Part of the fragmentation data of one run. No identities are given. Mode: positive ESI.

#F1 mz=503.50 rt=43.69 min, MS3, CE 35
-----
489.460 1.00
405.304 0.37
494.406 0.19
495.077 0.15
453.797 0.09
480.769 0.09
446.841 0.05
406.356 0.05
490.645 0.04
437.973 0.04
439.671 0.04
339.318 0.04
391.382 0.03
387.206 0.03
421.945 0.03
373.279 0.03
491.718 0.02
292.366 0.02
485.638 0.02
454.465 0.01
383.388 0.01
277.185 0.01
447.520 0.01
-----

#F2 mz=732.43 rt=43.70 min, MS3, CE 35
-----
601.352 1.00
502.303 0.19
714.437 0.14
339.132 0.10
573.335 0.10
584.418 0.09
583.700 0.06
522.325 0.05
391.279 0.04
601.954 0.04
487.235 0.03
474.522 0.03
292.194 0.03
321.570 0.02
433.053 0.01
346.114 0.01
551.282 0.01
374.086 0.01
556.192 0.01
669.380 0.01
372.137 0.01
532.633 0.01
-----

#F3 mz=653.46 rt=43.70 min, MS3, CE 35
-----
635.397 1.00
636.425 0.43
618.414 0.10
522.331 0.09
453.377 0.07
607.480 0.04
625.488 0.02
340.129 0.02
523.469 0.02
-----

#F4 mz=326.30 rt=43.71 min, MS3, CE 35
-----
229.200 1.00
195.051 0.08
213.142 0.04
125.981 0.04
308.272 0.03
167.058 0.02
97.947 0.01
-----

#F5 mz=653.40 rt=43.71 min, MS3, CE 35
-----
635.376 1.00
636.440 0.45
453.387 0.18
618.314 0.16
522.219 0.07
625.404 0.05
340.239 0.03
619.465 0.03
590.111 0.02
540.324 0.02
410.249 0.02
601.433 0.02
608.303 0.02
523.386 0.02
436.352 0.01
425.378 0.01
-----

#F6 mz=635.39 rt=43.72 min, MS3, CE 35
-----
522.217 1.00
453.256 0.41
618.539 0.40
340.288 0.31
505.262 0.16
590.229 0.15
607.282 0.15
494.302 0.12
617.460 0.08
601.604 0.08
589.473 0.08
425.449 0.08
435.266 0.06
408.317 0.06
312.408 0.05
323.171 0.05
407.700 0.04
226.160 0.03
293.501 0.03
477.125 0.03
390.399 0.02
295.184 0.02
418.558 0.02
488.283 0.02
198.311 0.02
228.123 0.01
280.342 0.01
304.303 0.01
-----

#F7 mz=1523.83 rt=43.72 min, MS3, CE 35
-----
1505.838 1.00
1495.787 0.42
1279.664 0.34
1494.703 0.21
1424.679 0.20
1323.617 0.18
1360.935 0.17
1261.746 0.15
1116.275 0.14
1381.284 0.14
1148.181 0.13
981.478 0.12
1131.956 0.11
881.760 0.10
861.696 0.10
1423.702 0.10
1477.810 0.10
502.762 0.09
870.176 0.08
1159.491 0.07
1487.889 0.07
1243.670 0.07
909.145 0.06
1376.117 0.06
817.185 0.06
1461.530 0.06
1017.674 0.06
1305.797 0.05
-----

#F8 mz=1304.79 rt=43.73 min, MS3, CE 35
-----
1061.630 1.00
1060.621 0.97
1287.749 0.37
817.540 0.34
1033.804 0.31
1043.693 0.20
906.430 0.17
617.487 0.17
696.492 0.10
730.133 0.08
1286.547 0.08
1042.382 0.07
879.347 0.07
592.055 0.07
930.673 0.06
789.774 0.06
869.545 0.04
746.533 0.04
581.001 0.03
861.368 0.03
1031.455 0.03
1269.806 0.03
948.436 0.03
502.323 0.03
684.491 0.03
365.266 0.03
663.193 0.03
649.426 0.02
-----

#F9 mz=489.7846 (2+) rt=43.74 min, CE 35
-----
653.360 1.00
326.296 0.51
635.360 0.03
-----

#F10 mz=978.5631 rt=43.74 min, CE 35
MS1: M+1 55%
-----
653.381 1.00
635.416 0.57
778.441 0.37
636.441 0.21
618.458 0.10
522.188 0.08
453.247 0.07
326.250 0.07
960.729 0.06
340.190 0.04
938.647 0.03
750.565 0.03
601.445 0.02
523.382 0.02
625.451 0.02
505.325 0.02
540.372 0.02
608.421 0.02
607.277 0.02
932.611 0.01
941.392 0.01
425.462 0.01
733.480 0.01
619.416 0.01
952.430 0.01
923.788 0.01
-----

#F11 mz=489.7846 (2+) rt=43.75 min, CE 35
-----
653.374 1.00
326.225 0.50
654.406 0.16
327.264 0.04
635.415 0.02
636.480 0.01
-----

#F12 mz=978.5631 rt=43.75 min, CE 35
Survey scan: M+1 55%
-----
653.350 1.00
635.398 0.50
636.360 0.40
654.389 0.39
778.451 0.34
779.415 0.16
618.397 0.10
326.222 0.09
522.228 0.09
637.453 0.09
453.276 0.07
619.456 0.04
523.262 0.04
340.247 0.04
750.397 0.03
607.486 0.03
961.577 0.03
590.457 0.02
327.221 0.02
625.447 0.02
408.228 0.02
960.595 0.02
454.348 0.02
608.401 0.02
962.606 0.02
601.292 0.01
591.317 0.01
965.918 0.01
-----

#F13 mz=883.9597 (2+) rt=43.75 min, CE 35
-----
1523.831 1.00
1524.828 0.85
1060.576 0.65
1304.718 0.61
653.025 0.52
734.471 0.52
1305.673 0.49
1061.628 0.31
1523.109 0.28
735.140 0.23
707.377 0.15
1303.954 0.12
783.866 0.11
1467.740 0.09
696.464 0.09
689.462 0.08
644.776 0.08
1071.474 0.07
1525.650 0.06
463.045 0.06
810.890 0.06
1224.653 0.06
948.332 0.05
801.772 0.05
784.611 0.05
922.372 0.05
688.726 0.04
1208.881 0.04
-----

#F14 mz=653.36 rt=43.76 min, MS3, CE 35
-----
635.429 1.00
636.457 0.41
522.197 0.12
618.422 0.11
453.350 0.08
625.409 0.05
607.311 0.03
523.408 0.02
619.393 0.02
425.317 0.01
471.389 0.01
340.202 0.01
590.433 0.01
-----

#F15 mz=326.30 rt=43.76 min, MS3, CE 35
-----
229.244 1.00
195.023 0.10
125.934 0.04
213.183 0.03
308.236 0.02
131.914 0.01
-----

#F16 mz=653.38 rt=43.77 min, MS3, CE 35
-----
635.347 1.00
636.420 0.37
618.315 0.13
453.356 0.11
522.391 0.10
625.531 0.04
340.143 0.02
590.212 0.02
608.572 0.02
521.701 0.02
619.106 0.02
540.301 0.01
226.160 0.01
425.404 0.01
471.346 0.01
-----

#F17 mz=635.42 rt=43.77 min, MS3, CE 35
-----
522.231 1.00
453.383 0.49
618.402 0.38
340.186 0.32
425.154 0.15
607.372 0.12
226.232 0.11
323.073 0.09
418.291 0.06
617.417 0.05
590.081 0.04
465.432 0.03
505.146 0.03
436.199 0.03
559.418 0.03
293.040 0.02
357.521 0.02
223.215 0.02
497.567 0.02
435.301 0.01
574.616 0.01
601.617 0.01
494.443 0.01
-----

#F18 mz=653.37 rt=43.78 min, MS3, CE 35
-----
635.402 1.00
636.406 0.38
618.365 0.11
453.313 0.08
522.412 0.06
625.530 0.03
607.424 0.02
523.309 0.02
619.472 0.01
590.265 0.01
521.704 0.01
-----

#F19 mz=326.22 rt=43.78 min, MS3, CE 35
-----
229.139 1.00
194.971 0.12
125.889 0.06
213.202 0.02
308.299 0.02
97.915 0.02
132.014 0.01
-----

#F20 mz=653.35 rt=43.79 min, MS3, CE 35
-----
635.384 1.00
636.441 0.45
453.375 0.15
522.378 0.10
618.379 0.10
607.451 0.04
521.725 0.04
625.497 0.03
340.198 0.02
619.351 0.02
523.480 0.02
540.009 0.02
590.454 0.01
601.578 0.01
538.448 0.01
-----

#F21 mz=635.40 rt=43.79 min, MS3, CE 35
-----
522.254 1.00
453.331 0.46
340.247 0.46
618.517 0.35
590.417 0.17
425.202 0.17
505.289 0.17
589.553 0.11
617.632 0.10
606.881 0.10
408.290 0.09
226.153 0.08
607.573 0.08
435.428 0.07
477.193 0.06
601.608 0.06
494.126 0.05
407.462 0.05
323.251 0.04
391.558 0.04
591.583 0.04
504.380 0.04
600.675 0.03
502.814 0.02
349.088 0.02
312.399 0.02
410.068 0.02
296.799 0.02
-----

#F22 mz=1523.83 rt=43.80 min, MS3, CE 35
-----
1505.772 1.00
1495.901 0.56
1424.790 0.17
1116.930 0.17
1487.937 0.15
1191.142 0.14
1251.981 0.13
871.303 0.13
1182.924 0.12
617.175 0.12
1493.358 0.11
1505.129 0.11
1121.329 0.10
1132.028 0.10
1277.646 0.10
1148.781 0.10
887.911 0.10
1136.458 0.09
1396.866 0.09
1279.678 0.09
604.590 0.08
1159.747 0.08
562.648 0.08
761.923 0.08
1261.310 0.08
835.050 0.08
617.866 0.07
1123.985 0.07
-----

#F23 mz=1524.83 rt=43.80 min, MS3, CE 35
-----
1506.769 1.00
1261.844 0.30
1505.650 0.30
1025.711 0.23
1280.780 0.22
1116.712 0.18
1495.928 0.18
1496.866 0.18
1424.870 0.15
1224.831 0.14
1361.036 0.14
1081.340 0.13
753.906 0.13
904.687 0.12
681.283 0.11
599.388 0.11
1043.865 0.10
1262.463 0.09
511.465 0.08
896.460 0.08
1098.872 0.08
1123.759 0.08
719.372 0.08
1508.018 0.08
986.549 0.08
1393.814 0.07
1271.340 0.07
1003.112 0.07
-----

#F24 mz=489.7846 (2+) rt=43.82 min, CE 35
-----
653.358 1.00
326.221 0.55
654.471 0.12
327.289 0.03
635.402 0.03
553.266 0.02
636.363 0.01
439.337 0.01
540.270 0.01
481.460 0.01
-----

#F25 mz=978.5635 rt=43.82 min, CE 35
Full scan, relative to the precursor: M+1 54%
-----
653.390 1.00
654.397 0.71
635.374 0.52
636.435 0.47
778.509 0.35
779.521 0.26
637.394 0.13
326.158 0.10
618.418 0.09
453.198 0.06
522.194 0.06
619.314 0.06
523.245 0.05
750.503 0.04
962.793 0.03
961.711 0.03
751.325 0.03
454.327 0.03
608.359 0.03
340.226 0.03
327.244 0.03
960.875 0.02
312.262 0.02
625.413 0.02
357.150 0.02
620.544 0.02
590.857 0.02
506.312 0.02
-----

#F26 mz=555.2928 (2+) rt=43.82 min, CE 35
-----
865.579 1.00
621.470 0.41
245.162 0.28
866.661 0.25
489.238 0.15
481.935 0.10
522.373 0.07
622.434 0.06
546.387 0.02
451.305 0.02
523.430 0.02
433.178 0.02
718.347 0.01
686.920 0.01
490.330 0.01
547.032 0.01
-----

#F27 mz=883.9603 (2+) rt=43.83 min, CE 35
-----
734.721 1.00
1304.640 0.80
1523.835 0.80
1524.817 0.78
653.027 0.57
1060.528 0.52
1305.786 0.49
1522.997 0.26
1061.635 0.23
707.453 0.22
811.077 0.15
1467.773 0.13
696.427 0.10
802.528 0.09
784.167 0.08
1525.852 0.06
762.302 0.06
860.812 0.06
1207.745 0.06
865.928 0.05
748.170 0.05
866.805 0.05
662.258 0.05
435.349 0.05
463.256 0.04
1410.874 0.04
1431.265 0.04
817.249 0.04
-----

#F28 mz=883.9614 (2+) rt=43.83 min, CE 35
-----
1523.826 1.00
734.476 0.84
1304.777 0.81
1060.571 0.68
652.802 0.43
1524.882 0.23
1304.144 0.23
707.420 0.20
1522.920 0.18
1061.738 0.15
784.029 0.13
725.621 0.13
964.315 0.09
735.473 0.09
1467.921 0.08
1305.783 0.07
861.554 0.06
300.169 0.06
661.328 0.06
1323.414 0.05
463.131 0.05
1224.716 0.05
1755.326 0.04
580.080 0.04
802.171 0.04
1042.728 0.04
810.204 0.04
435.303 0.04
-----

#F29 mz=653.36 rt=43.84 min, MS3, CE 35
-----
635.367 1.00
636.455 0.43
618.346 0.11
522.335 0.08
453.290 0.07
607.183 0.03
619.369 0.03
523.396 0.03
625.444 0.02
340.194 0.01
590.224 0.01
-----

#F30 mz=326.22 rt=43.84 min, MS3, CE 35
-----
229.150 1.00
195.097 0.08
125.968 0.05
213.142 0.04
308.202 0.03
97.933 0.02
132.106 0.01
-----

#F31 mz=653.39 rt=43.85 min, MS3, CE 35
-----
635.375 1.00
636.431 0.54
453.219 0.15
522.148 0.13
618.357 0.12
625.525 0.05
523.361 0.04
521.418 0.04
608.583 0.03
607.546 0.03
590.439 0.03
340.234 0.02
488.374 0.02
357.245 0.02
619.312 0.02
591.265 0.02
425.309 0.01
549.350 0.01
567.273 0.01
617.238 0.01
408.586 0.01
-----

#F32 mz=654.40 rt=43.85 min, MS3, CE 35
-----
636.369 1.00
637.462 0.29
454.343 0.19
523.543 0.06
635.026 0.05
618.458 0.04
619.476 0.04
426.386 0.04
453.228 0.04
608.312 0.04
539.427 0.03
607.504 0.03
591.104 0.03
435.532 0.02
408.468 0.02
609.314 0.02
524.452 0.02
339.515 0.01
471.420 0.01
522.469 0.01
321.396 0.01
411.254 0.01
357.243 0.01
358.369 0.01
-----

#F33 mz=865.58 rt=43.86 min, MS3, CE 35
-----
837.560 1.00
848.582 0.06
702.564 0.04
621.382 0.03
820.572 0.03
838.644 0.02
718.543 0.02
593.491 0.02
847.497 0.02
821.563 0.02
-----

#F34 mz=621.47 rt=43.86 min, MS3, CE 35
-----
593.451 1.00
604.578 0.19
549.568 0.07
550.491 0.07
603.665 0.07
576.403 0.05
594.489 0.04
577.547 0.04
560.193 0.03
505.471 0.03
508.375 0.03
480.284 0.02
420.494 0.02
534.593 0.02
533.303 0.02
310.265 0.02
394.940 0.02
304.370 0.01
423.696 0.01
-----

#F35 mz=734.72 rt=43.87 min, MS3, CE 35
-----
725.699 1.00
604.023 0.99
260.755 0.44
604.722 0.44
530.684 0.43
696.379 0.43
244.042 0.33
357.582 0.33
652.552 0.28
560.488 0.27
408.032 0.18
464.980 0.15
484.238 0.12
647.251 0.10
617.568 0.09
661.962 0.09
339.332 0.08
611.196 0.07
-----

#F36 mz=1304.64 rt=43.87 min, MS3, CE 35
-----
1060.681 1.00
861.301 0.64
1286.689 0.60
617.471 0.49
1287.493 0.45
1061.619 0.38
799.459 0.19
817.406 0.18
764.720 0.16
1207.756 0.11
1042.427 0.10
1043.698 0.10
595.412 0.10
746.574 0.10
1288.094 0.09
358.354 0.08
696.259 0.08
1025.825 0.08
700.757 0.07
728.523 0.05
704.452 0.04
573.474 0.04
789.380 0.03
982.561 0.03
538.664 0.03
930.504 0.03
948.712 0.02
435.211 0.02
-----

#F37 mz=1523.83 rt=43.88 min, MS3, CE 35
-----
1505.802 1.00
1279.641 0.98
1495.932 0.73
1323.788 0.72
1261.599 0.49
1470.930 0.29
1017.770 0.25
961.532 0.25
1123.889 0.24
1227.577 0.23
746.472 0.19
1411.542 0.19
1478.931 0.18
1294.052 0.18
609.236 0.17
897.694 0.17
861.312 0.17
684.970 0.16
1061.594 0.16
981.478 0.16
817.578 0.16
1487.680 0.15
1492.686 0.15
1084.496 0.14
1123.157 0.13
1374.779 0.13
1406.659 0.13
1362.835 0.12
-----

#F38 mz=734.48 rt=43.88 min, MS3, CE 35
-----
725.585 1.00
631.297 0.36
261.138 0.31
696.714 0.30
244.226 0.27
604.085 0.22
661.983 0.17
505.308 0.12
652.822 0.11
300.044 0.09
407.964 0.07
559.087 0.05
205.179 0.04
640.977 0.04
-----

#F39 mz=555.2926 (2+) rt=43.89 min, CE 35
-----
865.550 1.00
621.409 0.35
245.091 0.24
866.651 0.21
489.240 0.16
481.900 0.09
522.400 0.07
622.482 0.06
490.281 0.03
718.465 0.02
392.232 0.02
546.432 0.01
451.456 0.01
-----

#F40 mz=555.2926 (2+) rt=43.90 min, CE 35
-----
865.554 1.00
866.557 0.47
621.424 0.38
245.090 0.31
489.259 0.21
482.125 0.12
622.420 0.11
522.411 0.09
490.372 0.03
246.109 0.03
550.474 0.03
523.457 0.02
718.506 0.02
546.458 0.02
451.428 0.01
392.276 0.01
547.319 0.01
-----

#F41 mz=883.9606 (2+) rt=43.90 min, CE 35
-----
1304.655 1.00
1523.719 0.68
734.447 0.65
1060.603 0.57
652.912 0.46
707.343 0.17
784.009 0.13
1061.638 0.11
1410.684 0.07
1323.650 0.07
1208.784 0.07
1524.793 0.07
530.943 0.06
1071.468 0.06
689.384 0.06
1467.688 0.06
1305.815 0.06
696.427 0.06
463.264 0.06
810.951 0.05
906.521 0.05
1207.639 0.05
725.556 0.05
735.159 0.04
300.024 0.04
963.518 0.04
1505.882 0.04
1224.688 0.03
-----

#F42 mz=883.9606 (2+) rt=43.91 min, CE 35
-----
734.722 1.00
1304.727 0.81
1305.687 0.63
1060.571 0.49
1524.752 0.42
1523.759 0.39
652.980 0.31
653.625 0.30
1061.627 0.29
1306.754 0.23
707.406 0.18
784.158 0.18
1525.831 0.15
735.512 0.14
1062.745 0.09
1467.770 0.08
708.482 0.08
1207.916 0.07
1208.742 0.07
725.703 0.06
689.244 0.06
531.150 0.06
811.090 0.06
1468.784 0.06
696.395 0.06
1209.735 0.05
463.283 0.05
1410.708 0.05
-----

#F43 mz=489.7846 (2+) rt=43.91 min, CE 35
-----
653.411 1.00
326.214 0.53
654.470 0.10
635.397 0.03
327.291 0.02
636.578 0.01
-----

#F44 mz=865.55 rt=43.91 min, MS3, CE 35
-----
837.579 1.00
848.451 0.07
621.491 0.04
702.527 0.02
718.541 0.02
593.508 0.02
820.545 0.02
717.809 0.02
830.573 0.02
549.883 0.01
-----

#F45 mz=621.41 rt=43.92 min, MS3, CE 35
-----
593.518 1.00
550.449 0.21
604.405 0.09
549.225 0.06
603.577 0.05
576.497 0.04
295.092 0.03
534.549 0.03
533.222 0.02
560.467 0.02
460.623 0.01
522.489 0.01
451.257 0.01
548.308 0.01
505.278 0.01
516.637 0.01
480.421 0.01
508.561 0.01
473.286 0.01
468.622 0.01
491.316 0.01
-----

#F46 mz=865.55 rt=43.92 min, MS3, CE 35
-----
837.593 1.00
848.677 0.03
621.411 0.03
820.701 0.03
848.062 0.03
838.692 0.02
718.584 0.02
593.353 0.01
821.711 0.01
550.417 0.01
604.624 0.01
702.556 0.01
-----

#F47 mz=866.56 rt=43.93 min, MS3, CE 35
-----
838.579 1.00
837.509 0.16
848.560 0.05
849.654 0.05
821.596 0.04
622.389 0.04
621.256 0.03
822.595 0.02
719.560 0.02
717.859 0.02
703.657 0.02
718.814 0.02
820.531 0.01
604.616 0.01
-----

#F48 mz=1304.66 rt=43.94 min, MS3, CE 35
-----
1060.540 1.00
1061.670 0.80
861.519 0.66
817.572 0.43
746.466 0.40
617.478 0.40
1042.674 0.38
1286.681 0.28
1287.680 0.19
520.412 0.19
1158.622 0.15
502.277 0.14
1043.722 0.12
948.518 0.08
695.972 0.07
704.215 0.07
879.229 0.06
599.642 0.06
663.121 0.06
963.829 0.05
789.683 0.05
696.746 0.04
964.736 0.04
581.520 0.04
724.627 0.03
1207.485 0.03
381.384 0.03
673.755 0.03
-----

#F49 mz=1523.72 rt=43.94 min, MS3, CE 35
-----
1505.698 1.00
1495.947 0.88
1024.625 0.40
1411.040 0.28
1181.021 0.21
1360.966 0.18
948.447 0.17
1261.726 0.17
1289.278 0.17
1342.906 0.16
1305.813 0.16
1323.884 0.15
1164.859 0.14
1233.719 0.14
897.432 0.12
860.791 0.11
999.781 0.11
1362.035 0.10
1236.676 0.10
753.491 0.10
1208.797 0.10
1459.994 0.10
1043.663 0.09
1279.716 0.09
542.357 0.08
749.626 0.08
861.475 0.07
1310.488 0.07
-----

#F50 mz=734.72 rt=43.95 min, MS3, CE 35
-----
244.135 1.00
604.877 0.62
726.113 0.57
661.882 0.56
711.572 0.56
408.228 0.50
604.223 0.44
725.384 0.39
559.419 0.24
531.421 0.21
245.092 0.20
697.436 0.18
696.568 0.16
662.491 0.16
444.424 0.16
512.681 0.15
502.460 0.14
647.785 0.13
613.044 0.13
599.565 0.12
653.915 0.12
617.348 0.11
596.047 0.11
358.473 0.09
311.154 0.08
674.586 0.08
595.381 0.08
618.628 0.08
-----

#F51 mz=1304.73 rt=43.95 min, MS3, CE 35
-----
1061.557 1.00
1060.651 0.91
861.664 0.68
1286.833 0.53
746.478 0.26
1288.057 0.24
1043.761 0.23
502.073 0.22
963.538 0.14
617.245 0.13
696.462 0.10
1042.966 0.10
799.618 0.10
948.546 0.09
1207.922 0.09
860.742 0.08
1148.750 0.07
1217.956 0.06
906.729 0.06
1025.551 0.06
931.682 0.05
728.616 0.05
1030.828 0.05
1218.891 0.04
1242.214 0.04
497.332 0.03
494.246 0.03
843.527 0.03
-----

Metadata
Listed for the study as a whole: food metagenome, blank sample
Instrument: LTQ-FT (Thermo Fisher Scientific)
Sample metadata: organism: food metagenome; food: Lactic acid bacteria beverages
Study: Untargeted metabolome analysis of foods using LC-MS (1)
Accession: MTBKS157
